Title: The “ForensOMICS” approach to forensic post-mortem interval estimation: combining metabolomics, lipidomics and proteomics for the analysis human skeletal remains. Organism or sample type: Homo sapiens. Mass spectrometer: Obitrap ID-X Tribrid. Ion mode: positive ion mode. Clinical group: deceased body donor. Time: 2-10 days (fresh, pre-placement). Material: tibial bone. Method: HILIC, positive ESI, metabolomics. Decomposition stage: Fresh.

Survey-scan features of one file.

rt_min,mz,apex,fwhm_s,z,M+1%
8.31,523.334,5.1e4,5,-,-
8.31,227.175,5.0e4,2,-,-
8.31,169.097,4.7e4,4,-,-
8.31,521.334,4.6e4,36,-,-
8.31,220.934,4.1e4,5,-,-
8.31,644.407,4.1e4,2,-,-
8.32,286.175,1.7e5,4,1,15
8.32,117.138,1.7e5,22,-,-
8.32,131.117,1.3e5,5,-,-
8.32,242.160,1.1e5,4,-,-
8.32,216.134,1.0e5,4,-,-
8.32,535.901,7.0e4,14,-,-
8.32,141.077,6.8e4,4,-,-
8.32,301.197,6.6e4,4,-,-
8.32,537.675,6.6e4,9,-,-
8.32,329.145,6.0e4,6,-,-
8.32,121.966,5.0e4,15,-,-
8.32,611.386,4.9e4,3,-,-
8.32,876.659,4.4e4,12,-,-
8.32,539.383,4.4e4,10,-,-
8.32,964.712,4.3e4,5,-,-
8.32,592.753,4.2e4,9,-,-
8.32,772.612,4.1e4,41,1,75
8.35,528.405,4.0e4,14,-,-
8.36,106.086,5.7e4,5,-,-
8.38,393.210,5.2e4,2,-,-
8.38,484.240,5.1e4,6,-,-
8.38,301.186,4.4e4,2,-,-
8.39,432.279,2.6e5,43,1,18
8.39,476.306,2.4e5,43,1,44
8.39,769.545,1.8e5,14,1,52
8.39,372.259,1.1e5,12,-,-
8.39,753.470,6.9e4,15,-,-
8.39,349.183,5.5e4,3,-,-
8.39,627.308,4.0e4,3,-,-
8.41,747.532,2.9e5,4,2,78
8.41,645.464,2.9e5,3,2,61
8.41,441.209,2.8e5,5,1,25
8.41,637.968,2.6e5,13,2,58
8.41,388.254,2.5e5,43,1,19
